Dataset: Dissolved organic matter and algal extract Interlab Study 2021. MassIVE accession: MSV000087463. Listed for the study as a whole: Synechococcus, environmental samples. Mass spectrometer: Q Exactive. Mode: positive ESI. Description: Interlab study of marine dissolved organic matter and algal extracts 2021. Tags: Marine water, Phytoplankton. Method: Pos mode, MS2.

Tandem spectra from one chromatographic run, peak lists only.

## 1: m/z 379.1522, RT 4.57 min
{"peaks": {"83.0506": 24, "86.0979": 26, "120.0822": 24, "273.1163": 24, "301.1153": 24, "319.1273": 31, "333.1415": 27, "347.1260": 64, "347.1642": 26, "361.1394": 43, "361.1770": 34, "362.1272": 32, "362.1640": 23, "379.1513": 100}}

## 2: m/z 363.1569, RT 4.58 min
{"peaks": {"83.0506": 10, "95.0505": 10, "105.0713": 11, "159.0819": 10, "215.1074": 10, "257.1206": 12, "285.1215": 11, "303.1343": 15, "317.1453": 15, "318.1381": 11, "331.1310": 27, "345.1447": 26, "346.1328": 16, "363.1570": 100}}

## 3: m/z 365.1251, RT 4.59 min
{"peaks": {"171.1182": 37, "173.0975": 38, "213.0930": 40, "215.1084": 38, "227.1083": 40, "288.1263": 49, "301.1136": 45, "305.1509": 47, "319.1242": 43, "333.1092": 57, "333.1474": 96, "347.1218": 63, "347.1619": 100, "348.1480": 70}}

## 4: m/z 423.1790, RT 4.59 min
{"peaks": {"83.0506": 26, "84.0459": 34, "111.0455": 24, "144.0668": 38, "227.1081": 25, "331.1252": 25, "345.1436": 26, "363.1575": 27, "373.1431": 28, "391.1543": 47, "405.1247": 25, "405.1695": 61, "406.1527": 41, "423.1772": 100}}

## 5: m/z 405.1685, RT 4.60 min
{"peaks": {"70.0666": 30, "83.0506": 22, "86.0979": 21, "93.0714": 17, "95.0505": 19, "105.0713": 20, "109.0663": 19, "111.0454": 21, "119.0868": 17, "345.1432": 21, "373.1415": 26, "387.1545": 39, "388.1409": 21, "405.1671": 100}}

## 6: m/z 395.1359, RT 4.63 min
{"peaks": {"120.0821": 64, "173.0978": 64, "201.0930": 64, "215.1080": 79, "243.1030": 68, "271.0998": 65, "317.1083": 67, "331.1230": 72, "349.1351": 63, "363.1197": 78, "363.1579": 83, "377.1323": 97, "377.1712": 100, "378.1160": 65}}

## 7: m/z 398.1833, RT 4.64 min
{"peaks": {"83.0507": 54, "95.0507": 57, "109.0661": 58, "117.0559": 58, "173.0972": 54, "201.0923": 54, "215.1085": 56, "231.1033": 54, "320.1164": 64, "334.1324": 58, "348.1093": 54, "366.1162": 60, "380.1328": 84, "398.1833": 100}}

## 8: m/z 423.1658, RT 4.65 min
{"peaks": {"83.0506": 47, "84.0458": 55, "95.0506": 49, "144.0667": 61, "201.0922": 47, "227.1084": 45, "239.1096": 46, "255.1039": 45, "331.1273": 45, "345.1448": 46, "373.1422": 48, "391.1536": 98, "405.1703": 100, "406.1526": 72}}

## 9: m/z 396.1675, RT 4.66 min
{"peaks": {"83.0506": 66, "95.0506": 69, "109.0662": 66, "173.0973": 69, "201.0924": 71, "231.1017": 62, "318.1382": 66, "319.1258": 63, "333.1395": 63, "361.1313": 65, "364.1447": 64, "365.1359": 78, "378.1597": 100, "379.1479": 91}}

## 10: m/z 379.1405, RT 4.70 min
{"peaks": {"86.0979": 46, "120.0821": 61, "173.0972": 43, "213.0928": 39, "273.1178": 42, "301.1167": 40, "315.1295": 43, "319.1296": 58, "333.1431": 45, "347.1261": 76, "347.1644": 100, "361.1391": 73, "361.1790": 49, "362.1280": 42}}

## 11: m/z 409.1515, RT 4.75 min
{"peaks": {"86.0979": 86, "115.0767": 58, "120.0823": 90, "136.0767": 65, "257.1198": 56, "285.1156": 60, "331.1249": 55, "332.1167": 56, "345.1396": 55, "349.1383": 55, "363.1514": 57, "377.1347": 91, "391.1479": 100, "392.1310": 63}}

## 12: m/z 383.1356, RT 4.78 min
{"peaks": {"83.0506": 67, "109.0662": 71, "161.0975": 67, "173.0977": 84, "201.0926": 74, "215.1085": 74, "217.0874": 67, "231.1036": 79, "259.0976": 80, "305.1063": 81, "319.1222": 83, "351.1207": 72, "365.1305": 100, "366.1624": 69}}

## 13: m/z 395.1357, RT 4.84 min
{"peaks": {"120.0821": 59, "180.1037": 52, "187.1120": 45, "215.1078": 48, "227.1087": 44, "271.1010": 45, "331.1275": 49, "345.1491": 100, "363.1208": 47, "363.1601": 90, "376.1417": 89, "377.1361": 52, "377.1817": 65, "378.1619": 45}}

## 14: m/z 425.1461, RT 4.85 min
{"peaks": {"83.0506": 73, "95.0506": 78, "109.0661": 83, "189.0925": 74, "201.0928": 87, "215.1083": 87, "227.1086": 74, "301.1105": 77, "347.1190": 74, "361.1314": 75, "389.1230": 74, "393.1242": 76, "407.1341": 100, "407.1916": 73}}

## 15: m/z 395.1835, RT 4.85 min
{"peaks": {"120.0822": 40, "180.1036": 35, "197.0972": 32, "215.1081": 38, "243.1026": 34, "331.1224": 38, "345.1477": 62, "363.1193": 35, "363.1592": 50, "376.1416": 84, "377.1346": 43, "377.1721": 38, "378.1610": 39, "395.1844": 100}}

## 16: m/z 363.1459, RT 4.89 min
{"peaks": {"89.0611": 49, "157.1026": 51, "164.0717": 54, "205.1008": 59, "211.1137": 48, "215.1078": 48, "286.1107": 54, "299.1322": 50, "303.1318": 66, "317.1444": 66, "331.1304": 81, "332.1163": 70, "345.1434": 100, "346.1328": 69}}

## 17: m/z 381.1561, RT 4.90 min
{"peaks": {"164.0717": 51, "173.0975": 56, "201.0924": 58, "215.1085": 63, "229.1240": 56, "243.1031": 58, "257.1197": 58, "274.1104": 73, "303.1285": 53, "304.1216": 51, "316.1208": 100, "349.1416": 99, "363.1548": 93, "364.1412": 74}}

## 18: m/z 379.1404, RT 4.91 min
{"peaks": {"86.0978": 49, "120.0823": 37, "196.0621": 38, "227.1085": 43, "274.1094": 60, "288.1264": 37, "315.1280": 44, "316.1215": 100, "319.1265": 38, "333.1389": 44, "347.1247": 59, "347.1634": 95, "361.1363": 59, "361.1765": 43}}

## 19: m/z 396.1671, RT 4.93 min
{"peaks": {"83.0506": 74, "109.0662": 83, "173.0977": 78, "201.0927": 90, "213.0932": 77, "215.1079": 85, "227.1088": 76, "229.1236": 72, "273.1147": 77, "318.1373": 74, "333.1367": 75, "365.1370": 84, "378.1596": 100, "379.1439": 79}}

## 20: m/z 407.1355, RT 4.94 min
{"peaks": {"70.0666": 78, "86.0978": 84, "227.1086": 55, "231.0785": 75, "241.1241": 55, "329.1087": 64, "331.1308": 100, "343.1215": 60, "347.1230": 65, "375.1190": 72, "375.1590": 84, "389.1227": 70, "389.1763": 88, "390.1610": 65}}

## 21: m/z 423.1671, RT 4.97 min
{"peaks": {"83.0506": 50, "86.0979": 48, "109.0662": 54, "120.0821": 82, "213.0933": 45, "227.1085": 46, "243.1026": 44, "257.1188": 44, "331.1247": 46, "345.1404": 52, "359.1559": 50, "391.1517": 85, "405.1679": 100, "406.1508": 51}}

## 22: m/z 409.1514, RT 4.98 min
{"peaks": {"86.0979": 46, "196.1351": 100, "213.0932": 39, "215.1083": 42, "227.1086": 39, "241.1245": 39, "243.1025": 43, "285.1153": 50, "331.1242": 44, "345.1373": 50, "363.1496": 47, "377.1357": 68, "391.1473": 65, "392.1316": 46}}

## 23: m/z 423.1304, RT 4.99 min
{"peaks": {"86.0978": 65, "95.0505": 49, "109.0659": 46, "120.0821": 96, "124.0769": 46, "144.0668": 48, "173.0975": 46, "213.0930": 54, "227.1079": 56, "239.1087": 46, "331.1258": 50, "345.1414": 49, "391.1517": 97, "405.1658": 100}}

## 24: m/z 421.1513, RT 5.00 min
{"peaks": {"83.0506": 42, "86.0979": 100, "95.0506": 39, "109.0663": 41, "120.0822": 65, "121.0661": 39, "269.1208": 38, "297.1166": 37, "343.1237": 36, "357.1390": 40, "375.1494": 39, "389.1312": 49, "389.1820": 37, "403.1436": 63}}

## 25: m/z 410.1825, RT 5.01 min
{"peaks": {"83.0506": 100, "95.0504": 90, "105.0712": 82, "109.0661": 88, "111.0454": 82, "173.0973": 87, "189.0921": 86, "201.0925": 91, "227.1086": 88, "229.1239": 82, "241.1244": 83, "243.1028": 90, "393.1674": 85, "410.1778": 87}}

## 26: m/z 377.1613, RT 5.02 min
{"peaks": {"70.0666": 52, "83.0506": 37, "86.0979": 45, "95.0506": 43, "107.0869": 47, "109.0662": 39, "119.0869": 38, "206.1193": 40, "317.1486": 45, "331.1225": 39, "345.1465": 100, "359.1222": 57, "359.1588": 58, "360.1480": 57}}

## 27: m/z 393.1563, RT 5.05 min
{"peaks": {"109.0662": 56, "159.0815": 56, "213.0927": 56, "227.1088": 65, "241.1246": 54, "269.1198": 58, "287.1316": 60, "315.1281": 62, "329.1422": 68, "333.1429": 56, "347.1555": 60, "361.1405": 86, "375.1524": 100, "376.1395": 71}}

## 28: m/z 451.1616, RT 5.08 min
{"peaks": {"83.0507": 83, "86.0979": 75, "95.0505": 89, "99.0453": 67, "109.0662": 82, "111.0454": 70, "119.0869": 75, "147.0819": 64, "373.1371": 65, "387.1496": 65, "419.1405": 80, "433.1515": 93, "434.1997": 89, "451.1647": 100}}

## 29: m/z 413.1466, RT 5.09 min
{"peaks": {"83.0506": 100, "95.0506": 88, "109.0663": 88, "119.0870": 83, "173.0975": 76, "201.0925": 88, "215.1083": 81, "229.0882": 82, "243.1042": 82, "245.1190": 82, "289.1108": 89, "317.1061": 85, "335.1174": 78, "349.1325": 77}}

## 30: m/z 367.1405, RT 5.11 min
{"peaks": {"173.0976": 64, "187.1131": 53, "189.0925": 53, "201.0926": 67, "215.1085": 66, "229.1235": 58, "243.1030": 70, "257.1196": 56, "261.1125": 56, "289.1135": 63, "303.1272": 73, "335.1265": 100, "349.1359": 93, "350.1645": 57}}

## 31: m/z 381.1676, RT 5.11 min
{"peaks": {"105.0712": 73, "119.0869": 57, "157.1024": 46, "173.0975": 49, "201.0923": 51, "215.1082": 58, "229.1240": 46, "257.1192": 52, "303.1281": 46, "317.1414": 51, "349.1415": 94, "363.1518": 72, "364.1431": 52, "381.1647": 100}}

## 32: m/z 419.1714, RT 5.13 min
{"peaks": {"70.0666": 100, "83.0506": 64, "95.0507": 72, "105.0712": 65, "109.0662": 84, "111.0454": 59, "119.0867": 71, "124.0770": 60, "135.0816": 69, "163.0768": 62, "173.0971": 60, "359.1593": 60, "387.1589": 72, "401.1735": 93}}

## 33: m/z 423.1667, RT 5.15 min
{"peaks": {"83.0506": 50, "86.0979": 100, "95.0506": 54, "109.0662": 53, "120.0822": 67, "173.0977": 52, "185.0974": 45, "227.1088": 48, "239.1095": 46, "345.1404": 46, "391.1522": 72, "405.1655": 78, "406.1507": 48, "423.1728": 79}}

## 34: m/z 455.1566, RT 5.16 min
{"peaks": {"83.0506": 99, "86.0979": 80, "93.0714": 78, "95.0506": 94, "109.0662": 92, "111.0455": 84, "137.0610": 85, "175.0764": 82, "213.0931": 82, "227.1084": 81, "271.0989": 100, "313.1099": 87, "359.1134": 91, "377.1245": 76}}

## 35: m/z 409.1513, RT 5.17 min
{"peaks": {"83.0507": 67, "109.0663": 74, "201.0925": 63, "215.1087": 64, "229.1238": 61, "243.1033": 66, "285.1152": 85, "299.1308": 60, "303.1273": 66, "331.1230": 76, "345.1377": 61, "363.1498": 66, "377.1330": 86, "391.1438": 100}}

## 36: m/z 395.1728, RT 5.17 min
{"peaks": {"83.0506": 90, "185.0978": 83, "201.0925": 97, "215.1085": 99, "227.1086": 88, "229.1238": 82, "243.1030": 90, "271.0991": 92, "317.1068": 87, "331.1225": 83, "363.1575": 94, "377.1305": 94, "377.1750": 100, "378.1601": 98}}

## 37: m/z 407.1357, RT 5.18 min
{"peaks": {"83.0506": 42, "95.0505": 43, "109.0662": 46, "185.0975": 43, "211.1139": 44, "227.1088": 49, "241.1244": 47, "315.1314": 55, "329.1449": 44, "375.1174": 43, "375.1575": 67, "389.1731": 100, "390.1600": 44, "407.1398": 62}}

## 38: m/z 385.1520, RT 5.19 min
{"peaks": {"83.0506": 57, "88.0408": 100, "95.0505": 57, "95.0869": 58, "151.0768": 57, "173.0976": 57, "175.1132": 60, "189.0921": 58, "201.0931": 57, "203.1085": 80, "219.1030": 59, "229.0879": 54, "261.1135": 60, "354.1938": 72}}

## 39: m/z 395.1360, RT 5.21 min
{"peaks": {"95.0506": 70, "201.0924": 78, "215.1080": 68, "229.1239": 69, "243.1026": 93, "257.1184": 71, "271.1001": 81, "289.1121": 77, "317.1074": 73, "317.1450": 71, "363.1576": 93, "377.1297": 72, "377.1697": 100, "378.1605": 78}}

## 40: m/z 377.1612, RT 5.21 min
{"peaks": {"70.0666": 47, "83.0506": 48, "97.0663": 47, "157.1026": 45, "199.1132": 48, "211.1140": 46, "227.1089": 48, "285.1176": 46, "299.1324": 46, "313.1464": 50, "331.1595": 49, "345.1468": 100, "359.1614": 76, "360.1483": 65}}

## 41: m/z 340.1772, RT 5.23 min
{"peaks": {"74.0251": 25, "80.0509": 28, "95.0870": 55, "119.0869": 28, "133.1024": 30, "161.0975": 28, "175.1133": 56, "202.1242": 30, "203.1084": 57, "207.1397": 24, "234.1510": 23, "262.1462": 28, "294.1720": 76, "340.1823": 100}}

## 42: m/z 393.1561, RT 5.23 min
{"peaks": {"86.0979": 94, "109.0661": 76, "173.0978": 68, "185.0975": 65, "215.1086": 67, "227.1086": 80, "241.1239": 77, "269.1196": 83, "315.1275": 69, "329.1421": 74, "333.1420": 74, "361.1402": 87, "375.1515": 100, "376.1388": 71}}

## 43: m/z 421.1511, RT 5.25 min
{"peaks": {"83.0506": 53, "86.0979": 82, "95.0506": 52, "109.0662": 53, "120.0822": 100, "227.1090": 48, "241.1245": 51, "269.1205": 57, "343.1255": 52, "389.1343": 54, "389.1751": 54, "403.1403": 64, "403.1978": 47, "421.1573": 66}}

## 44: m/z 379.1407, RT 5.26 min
{"peaks": {"213.0934": 78, "227.1086": 96, "229.1239": 76, "241.1246": 82, "287.1325": 83, "301.1113": 84, "315.1271": 83, "319.1240": 80, "333.1376": 92, "347.1240": 92, "347.1631": 99, "361.1350": 100, "361.1739": 86, "362.1638": 89}}

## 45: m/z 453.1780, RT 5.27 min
{"peaks": {"70.0666": 80, "83.0506": 88, "95.0507": 86, "99.0455": 76, "109.0663": 95, "111.0456": 75, "121.0661": 83, "201.0925": 78, "213.0929": 78, "245.1164": 74, "255.1033": 82, "357.1373": 86, "375.1526": 79, "435.1778": 100}}

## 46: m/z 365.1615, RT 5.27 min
{"peaks": {"119.0869": 56, "171.1183": 56, "185.0976": 56, "199.1135": 58, "241.1237": 56, "259.1079": 100, "273.1194": 58, "291.1334": 55, "301.1465": 67, "305.1497": 67, "333.1466": 100, "334.1317": 55, "347.1564": 77, "348.1477": 78}}

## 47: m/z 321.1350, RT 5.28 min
{"peaks": {"145.1025": 71, "157.1026": 57, "173.0978": 66, "187.1134": 59, "201.0921": 71, "215.1084": 71, "229.1216": 54, "261.1224": 63, "275.1315": 65, "289.1202": 89, "289.1572": 100, "290.1413": 93, "303.1299": 75, "304.1214": 60}}

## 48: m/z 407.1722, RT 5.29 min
{"peaks": {"83.0507": 64, "107.0869": 60, "109.0661": 69, "119.0868": 60, "120.0822": 78, "135.0816": 59, "201.0926": 61, "201.1260": 61, "213.0936": 61, "227.1090": 70, "283.1358": 60, "375.1586": 67, "389.1729": 100, "390.1589": 61}}

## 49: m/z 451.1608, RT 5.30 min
{"peaks": {"83.0506": 99, "86.0979": 98, "93.0713": 79, "95.0506": 89, "109.0661": 99, "111.0454": 78, "119.0868": 72, "123.0817": 75, "135.0818": 85, "173.0979": 74, "213.0926": 79, "373.1321": 72, "419.1387": 90, "433.1504": 100}}

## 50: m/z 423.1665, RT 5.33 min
{"peaks": {"72.0822": 71, "83.0506": 58, "86.0978": 87, "95.0506": 50, "109.0663": 55, "120.0821": 100, "180.1034": 66, "253.1245": 52, "299.1317": 57, "345.1416": 63, "391.1512": 67, "405.1641": 99, "406.1491": 50, "423.1672": 73}}

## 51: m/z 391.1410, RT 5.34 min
{"peaks": {"83.0506": 58, "86.0979": 71, "107.0869": 57, "109.0661": 64, "120.0821": 58, "149.0247": 100, "285.1156": 56, "317.0788": 59, "345.1378": 56, "359.1231": 53, "359.1617": 55, "373.1341": 63, "373.1730": 66, "374.1668": 59}}

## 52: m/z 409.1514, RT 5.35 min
{"peaks": {"83.0506": 75, "109.0661": 75, "173.0974": 81, "201.0927": 75, "211.1140": 77, "213.0933": 74, "227.1086": 75, "243.1030": 90, "257.1191": 86, "285.1151": 99, "331.1219": 97, "363.1494": 75, "377.1322": 97, "391.1402": 100}}

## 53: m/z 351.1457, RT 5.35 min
{"peaks": {"157.1025": 72, "189.0925": 71, "203.1085": 75, "227.1088": 81, "231.1020": 77, "245.1185": 88, "273.1166": 77, "274.1117": 72, "287.1317": 100, "305.1431": 82, "319.1186": 81, "320.1172": 84, "333.1403": 99, "334.1333": 88}}

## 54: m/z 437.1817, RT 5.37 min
{"peaks": {"83.0507": 53, "86.0979": 83, "93.0713": 42, "95.0507": 57, "107.0870": 43, "109.0661": 50, "120.0822": 100, "136.0770": 60, "159.0820": 46, "176.0936": 71, "227.1090": 43, "373.1305": 52, "405.1721": 64, "419.1886": 43}}

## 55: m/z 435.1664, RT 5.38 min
{"peaks": {"83.0506": 56, "86.0980": 50, "93.0714": 44, "95.0506": 56, "109.0664": 55, "119.0870": 49, "120.0823": 56, "283.1352": 46, "311.1308": 47, "375.1526": 45, "389.1662": 46, "403.1486": 46, "417.1613": 71, "435.1729": 100}}

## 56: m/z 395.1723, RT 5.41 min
{"peaks": {"83.0506": 75, "95.0506": 74, "107.0870": 77, "109.0661": 77, "119.0868": 73, "157.1024": 75, "159.0816": 75, "173.0976": 81, "201.0927": 87, "215.1085": 85, "229.0876": 76, "243.1029": 85, "364.1432": 72, "377.1672": 100}}

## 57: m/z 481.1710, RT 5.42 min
{"peaks": {"69.0350": 76, "83.0506": 95, "95.0505": 100, "99.0455": 69, "105.0711": 69, "109.0663": 97, "119.0868": 82, "121.0662": 75, "125.0611": 72, "135.0816": 75, "159.0814": 69, "225.0935": 66, "227.1084": 67, "449.1505": 68}}

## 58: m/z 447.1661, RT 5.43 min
{"peaks": {"70.0665": 65, "83.0506": 80, "86.0979": 96, "93.0713": 73, "95.0506": 100, "107.0867": 68, "109.0662": 99, "111.0454": 65, "119.0869": 74, "135.0817": 65, "137.0609": 66, "163.0766": 66, "429.1607": 88, "447.1613": 91}}

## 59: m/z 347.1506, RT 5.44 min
{"peaks": {"83.0506": 63, "93.0713": 62, "99.0454": 100, "107.0869": 68, "109.0662": 69, "119.0869": 62, "157.1026": 61, "171.1181": 63, "199.1136": 62, "213.1293": 59, "227.1090": 71, "241.1245": 74, "301.1470": 97, "329.1436": 78}}

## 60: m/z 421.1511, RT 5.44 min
{"peaks": {"83.0507": 63, "93.0714": 61, "95.0506": 71, "105.0713": 75, "109.0663": 77, "120.0821": 71, "227.1087": 62, "269.1198": 69, "297.1148": 64, "357.1369": 59, "389.1288": 68, "403.1388": 81, "403.1944": 60, "421.1566": 100}}
